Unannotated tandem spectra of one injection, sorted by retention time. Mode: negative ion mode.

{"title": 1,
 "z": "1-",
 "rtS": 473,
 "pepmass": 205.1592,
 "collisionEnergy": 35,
 "msms": [[56.9946, 3], [59.9841, 1], [61.9872, 1], [119.0492, 1], [125.8984, 1], [161.0601, 2], [166.0536, 3], [189.1278, 1], [205.1594, 100]]}

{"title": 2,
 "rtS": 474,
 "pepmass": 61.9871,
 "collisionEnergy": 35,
 "msms": [[61.9872, 100], [61.9951, 16]]}

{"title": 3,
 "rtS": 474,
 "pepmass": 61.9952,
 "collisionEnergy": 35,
 "msms": [[61.9872, 100], [61.9951, 17]]}

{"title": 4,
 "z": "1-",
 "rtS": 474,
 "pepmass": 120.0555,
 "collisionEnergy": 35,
 "msms": [[61.9401, 1], [61.9872, 2], [65.0133, 4], [70.0650, 2], [79.0289, 4], [86.0653, 2], [120.0556, 100]]}

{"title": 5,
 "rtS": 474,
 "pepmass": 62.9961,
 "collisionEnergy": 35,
 "msms": [[60.9919, 1], [62.9961, 100]]}

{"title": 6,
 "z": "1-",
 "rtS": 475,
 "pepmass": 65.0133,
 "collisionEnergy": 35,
 "msms": [[62.9629, 1], [65.0133, 100]]}

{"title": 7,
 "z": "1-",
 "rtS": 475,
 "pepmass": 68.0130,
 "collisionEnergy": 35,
 "msms": [[50.0024, 32], [65.9974, 3], [68.0130, 100]]}

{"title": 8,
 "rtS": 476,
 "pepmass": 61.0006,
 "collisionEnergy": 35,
 "msms": [[60.9919, 100]]}

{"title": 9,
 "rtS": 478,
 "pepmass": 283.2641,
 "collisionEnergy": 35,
 "msms": [[166.0536, 1], [189.1028, 1], [283.2643, 100]]}

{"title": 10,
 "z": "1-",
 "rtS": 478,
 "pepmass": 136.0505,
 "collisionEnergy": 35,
 "msms": [[61.9871, 35], [63.9612, 51], [69.9685, 29], [106.0398, 34], [118.0399, 27], [126.8421, 23], [128.8338, 22], [136.0506, 100]]}

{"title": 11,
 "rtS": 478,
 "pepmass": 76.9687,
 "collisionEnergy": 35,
 "msms": [[59.9661, 3], [59.9841, 4], [76.9689, 100]]}

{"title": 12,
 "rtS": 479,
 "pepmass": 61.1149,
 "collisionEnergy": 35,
 "msms": [[60.9919, 100]]}

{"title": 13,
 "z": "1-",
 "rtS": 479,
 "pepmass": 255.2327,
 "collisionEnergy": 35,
 "msms": [[221.1437, 1], [255.2329, 100]]}

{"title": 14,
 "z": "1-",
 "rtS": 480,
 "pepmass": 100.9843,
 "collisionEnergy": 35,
 "msms": [[56.9946, 100], [58.0286, 40], [60.9920, 47]]}

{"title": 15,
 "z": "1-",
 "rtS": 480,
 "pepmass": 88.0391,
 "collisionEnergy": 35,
 "msms": [[66.1394, 10], [66.4210, 10], [66.5927, 10], [67.8108, 11], [69.3896, 12], [69.4326, 10], [69.4573, 9], [69.4987, 11], [72.4383, 14], [79.1909, 10], [88.0391, 100]]}

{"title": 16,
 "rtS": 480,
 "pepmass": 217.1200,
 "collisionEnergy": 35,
 "msms": [[60.9431, 73], [61.9871, 100], [144.0090, 74], [145.0111, 92]]}

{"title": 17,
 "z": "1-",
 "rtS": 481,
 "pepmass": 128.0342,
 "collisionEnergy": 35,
 "msms": [[82.0285, 2], [84.0442, 1], [93.9091, 1], [128.0343, 100]]}

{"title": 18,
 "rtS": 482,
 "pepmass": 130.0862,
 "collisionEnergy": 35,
 "msms": [[52.9736, 1], [65.0133, 5], [67.0251, 1], [87.0439, 1], [89.0132, 2], [103.0290, 1], [103.9187, 1], [110.0943, 1], [130.0863, 100]]}

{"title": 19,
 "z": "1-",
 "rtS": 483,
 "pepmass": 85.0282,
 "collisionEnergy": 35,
 "msms": [[64.8897, 11], [76.0285, 12], [85.0283, 100]]}

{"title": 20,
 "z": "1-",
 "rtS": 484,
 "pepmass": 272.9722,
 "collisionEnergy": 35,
 "msms": [[61.9872, 11], [94.9797, 4], [124.9903, 100], [217.7618, 5], [272.9726, 4]]}

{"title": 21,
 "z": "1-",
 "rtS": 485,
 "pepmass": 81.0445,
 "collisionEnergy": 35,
 "msms": [[64.0181, 6], [65.0133, 19], [81.0446, 100]]}

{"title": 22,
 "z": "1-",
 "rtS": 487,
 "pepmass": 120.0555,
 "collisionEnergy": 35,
 "msms": [[61.9871, 2], [65.0134, 3], [67.0864, 2], [69.0400, 2], [78.9491, 2], [79.0289, 6], [93.0028, 2], [105.0321, 2], [120.0556, 100]]}

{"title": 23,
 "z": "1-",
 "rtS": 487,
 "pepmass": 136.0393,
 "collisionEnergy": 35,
 "msms": [[61.9872, 67], [63.9613, 64], [65.9974, 60], [92.0495, 49], [93.0333, 34], [96.0318, 49], [118.0402, 69], [136.0397, 100]]}

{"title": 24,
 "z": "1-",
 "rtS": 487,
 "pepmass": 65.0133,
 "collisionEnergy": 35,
 "msms": [[64.0055, 4], [64.9691, 1], [65.0133, 100]]}

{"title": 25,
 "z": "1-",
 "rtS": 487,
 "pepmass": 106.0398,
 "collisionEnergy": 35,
 "msms": [[59.9953, 11], [64.0181, 10], [65.0133, 13], [87.9241, 1], [89.8651, 1], [102.9226, 1], [103.9191, 4], [106.0399, 100]]}

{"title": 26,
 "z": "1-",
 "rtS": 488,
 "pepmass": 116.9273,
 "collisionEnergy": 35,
 "msms": [[57.0333, 1], [63.9164, 1], [63.9267, 1], [73.0283, 3], [79.0911, 1], [87.0437, 1], [90.0086, 3], [99.9246, 19], [116.9274, 100]]}

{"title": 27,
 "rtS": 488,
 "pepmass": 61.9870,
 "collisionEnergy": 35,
 "msms": [[61.9871, 100], [61.9951, 15]]}

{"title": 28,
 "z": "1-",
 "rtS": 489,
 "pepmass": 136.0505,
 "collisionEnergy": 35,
 "msms": [[58.9771, 21], [61.9872, 34], [63.9612, 34], [65.9974, 47], [66.0337, 36], [92.0493, 53], [93.0273, 28], [96.0317, 23], [101.9236, 27], [106.0399, 37], [112.0419, 24], [118.0397, 32], [136.0510, 100]]}

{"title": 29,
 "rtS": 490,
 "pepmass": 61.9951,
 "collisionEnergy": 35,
 "msms": [[61.9872, 100], [61.9951, 16]]}

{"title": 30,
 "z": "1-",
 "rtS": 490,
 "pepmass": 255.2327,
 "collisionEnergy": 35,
 "msms": [[150.0164, 1], [255.2329, 100]]}

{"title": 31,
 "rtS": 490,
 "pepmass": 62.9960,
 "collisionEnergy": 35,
 "msms": [[62.9962, 100]]}

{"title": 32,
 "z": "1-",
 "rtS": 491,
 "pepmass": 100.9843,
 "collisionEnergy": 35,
 "msms": [[56.9946, 100], [57.0333, 22], [58.0287, 50], [60.9919, 68]]}

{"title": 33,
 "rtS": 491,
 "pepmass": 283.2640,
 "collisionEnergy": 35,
 "msms": [[61.9872, 1], [124.9902, 1], [223.9041, 1], [283.2643, 100]]}

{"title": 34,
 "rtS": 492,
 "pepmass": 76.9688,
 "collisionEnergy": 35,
 "msms": [[59.9661, 4], [59.9841, 3], [76.9688, 100]]}

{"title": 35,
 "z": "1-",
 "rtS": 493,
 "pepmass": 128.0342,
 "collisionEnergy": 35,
 "msms": [[65.0414, 1], [82.0286, 1], [84.0443, 2], [88.0459, 1], [128.0343, 100]]}

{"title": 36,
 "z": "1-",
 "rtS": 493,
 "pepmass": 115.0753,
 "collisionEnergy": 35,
 "msms": [[51.9621, 6], [59.0127, 12], [63.9828, 4], [66.9789, 5], [71.0126, 9], [71.0491, 14], [73.0396, 15], [86.0945, 5], [97.9302, 7], [115.0753, 100]]}

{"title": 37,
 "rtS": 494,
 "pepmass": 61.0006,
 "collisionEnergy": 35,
 "msms": [[60.9919, 100]]}

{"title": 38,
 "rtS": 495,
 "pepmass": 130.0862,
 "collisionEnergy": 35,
 "msms": [[65.0133, 12], [71.9359, 2], [80.0876, 2], [83.0114, 2], [89.0132, 5], [103.0290, 2], [103.9191, 4], [106.9426, 3], [130.0863, 100]]}

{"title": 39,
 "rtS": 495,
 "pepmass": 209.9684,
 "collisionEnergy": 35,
 "msms": [[61.9871, 8], [63.9612, 6], [64.9691, 6], [92.0493, 4], [124.9903, 100], [141.0006, 34], [156.0116, 26]]}

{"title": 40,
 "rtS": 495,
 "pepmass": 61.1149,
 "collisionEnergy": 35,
 "msms": [[60.9919, 100]]}

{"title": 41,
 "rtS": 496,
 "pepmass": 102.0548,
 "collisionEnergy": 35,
 "msms": [[61.9872, 56], [73.0283, 79], [102.0549, 100]]}

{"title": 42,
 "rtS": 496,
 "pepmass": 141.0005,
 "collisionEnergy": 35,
 "msms": [[63.9612, 100], [74.9926, 96], [85.9313, 13], [97.9248, 14], [99.0552, 16], [141.0007, 78]]}

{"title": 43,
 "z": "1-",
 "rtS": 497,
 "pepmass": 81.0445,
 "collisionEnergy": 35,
 "msms": [[64.0181, 5], [65.0133, 20], [81.0446, 100]]}

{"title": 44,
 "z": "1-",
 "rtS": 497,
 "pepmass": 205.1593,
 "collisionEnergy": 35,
 "msms": [[56.9946, 5], [59.9841, 1], [61.9871, 2], [123.9009, 1], [125.8983, 1], [150.0164, 1], [161.0601, 1], [164.9704, 1], [166.0535, 4], [205.1593, 100]]}

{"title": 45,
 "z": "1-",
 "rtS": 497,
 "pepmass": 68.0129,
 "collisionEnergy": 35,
 "msms": [[50.0024, 37], [65.9974, 3], [68.0130, 100]]}

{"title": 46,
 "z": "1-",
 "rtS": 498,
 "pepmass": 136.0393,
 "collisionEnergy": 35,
 "msms": [[54.9438, 18], [61.9871, 67], [63.9611, 26], [64.0178, 23], [65.0133, 33], [65.9973, 27], [66.0337, 31], [67.0290, 27], [92.0492, 65], [96.0316, 54], [106.0398, 41], [136.0393, 100]]}

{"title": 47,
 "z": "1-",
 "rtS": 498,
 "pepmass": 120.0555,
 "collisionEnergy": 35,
 "msms": [[61.9871, 3], [65.0133, 3], [79.0290, 2], [113.0375, 1], [120.0556, 100]]}

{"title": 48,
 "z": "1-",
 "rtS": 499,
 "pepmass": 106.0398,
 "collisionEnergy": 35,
 "msms": [[59.9953, 9], [64.0181, 11], [65.0133, 16], [79.0288, 1], [103.9192, 1], [106.0399, 100]]}

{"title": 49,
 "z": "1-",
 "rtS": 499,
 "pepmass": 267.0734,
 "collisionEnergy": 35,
 "msms": [[135.0303, 100], [267.0737, 52]]}

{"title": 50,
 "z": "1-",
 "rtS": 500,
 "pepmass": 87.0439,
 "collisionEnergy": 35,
 "msms": [[55.1267, 4], [57.4275, 4], [62.6306, 4], [64.1606, 5], [72.4746, 4], [75.7260, 4], [87.0439, 100]]}

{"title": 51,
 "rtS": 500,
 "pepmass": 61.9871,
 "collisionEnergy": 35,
 "msms": [[61.9872, 100], [61.9952, 15]]}

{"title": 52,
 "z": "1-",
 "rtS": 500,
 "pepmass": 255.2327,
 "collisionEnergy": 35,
 "msms": [[150.0163, 1], [255.2329, 100]]}

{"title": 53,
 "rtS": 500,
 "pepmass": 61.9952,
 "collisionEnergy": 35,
 "msms": [[61.9872, 100], [61.9951, 15]]}

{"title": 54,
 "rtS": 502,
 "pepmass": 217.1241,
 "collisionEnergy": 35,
 "msms": [[55.8913, 37], [61.9872, 100], [94.9580, 38], [110.0763, 38], [145.0053, 45], [145.0116, 61], [190.9276, 41], [203.9530, 35]]}

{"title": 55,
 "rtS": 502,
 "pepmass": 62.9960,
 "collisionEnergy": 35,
 "msms": [[62.9962, 100]]}

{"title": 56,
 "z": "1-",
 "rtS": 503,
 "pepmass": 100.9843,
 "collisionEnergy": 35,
 "msms": [[51.9779, 15], [56.9946, 100], [58.0286, 48], [60.9919, 59], [61.9870, 22], [63.9358, 14], [76.0272, 16]]}

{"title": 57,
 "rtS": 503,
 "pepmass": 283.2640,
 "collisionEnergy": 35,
 "msms": [[61.9872, 3], [283.2643, 100]]}

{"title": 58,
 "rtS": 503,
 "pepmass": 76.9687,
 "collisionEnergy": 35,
 "msms": [[59.9661, 4], [59.9841, 3], [76.9689, 100]]}

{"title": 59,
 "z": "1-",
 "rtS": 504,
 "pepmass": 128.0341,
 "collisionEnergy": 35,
 "msms": [[80.0473, 1], [82.0286, 2], [82.1132, 1], [84.0443, 1], [128.0343, 100]]}

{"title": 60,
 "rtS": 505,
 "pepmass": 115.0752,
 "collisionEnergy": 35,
 "msms": [[57.0032, 5], [59.0126, 5], [61.9841, 5], [66.0228, 6], [71.0126, 17], [71.0490, 13], [72.0953, 5], [73.0396, 7], [78.0759, 5], [97.9301, 12], [115.0753, 100]]}

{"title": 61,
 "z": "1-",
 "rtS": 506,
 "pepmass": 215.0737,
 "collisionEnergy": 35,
 "msms": [[65.9571, 11], [66.9649, 22], [92.0495, 2], [93.0528, 4], [138.0384, 2], [139.0421, 2], [142.9965, 4], [143.9999, 6], [144.0082, 4], [147.0999, 7], [149.1156, 13], [158.0076, 2], [159.0111, 2], [176.0322, 1], [215.0738, 100]]}

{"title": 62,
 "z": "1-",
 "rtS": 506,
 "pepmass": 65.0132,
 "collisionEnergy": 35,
 "msms": [[62.9628, 1], [65.0133, 100]]}

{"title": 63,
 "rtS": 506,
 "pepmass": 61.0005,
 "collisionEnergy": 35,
 "msms": [[60.9919, 100]]}

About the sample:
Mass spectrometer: Q Exactive
Preparation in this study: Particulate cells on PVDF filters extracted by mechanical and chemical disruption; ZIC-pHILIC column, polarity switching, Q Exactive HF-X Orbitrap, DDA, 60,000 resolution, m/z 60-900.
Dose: 90 nM
Time: 24 hours
Setting: Puget Sound seawater, 8 m depth, summer
Treatment: 13C7,15N-labelled homarine
Latitude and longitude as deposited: 48.15 N, 123.01 W
Method: HILIC negative mode DDA
Material: marine particulate matter on filter
Dataset: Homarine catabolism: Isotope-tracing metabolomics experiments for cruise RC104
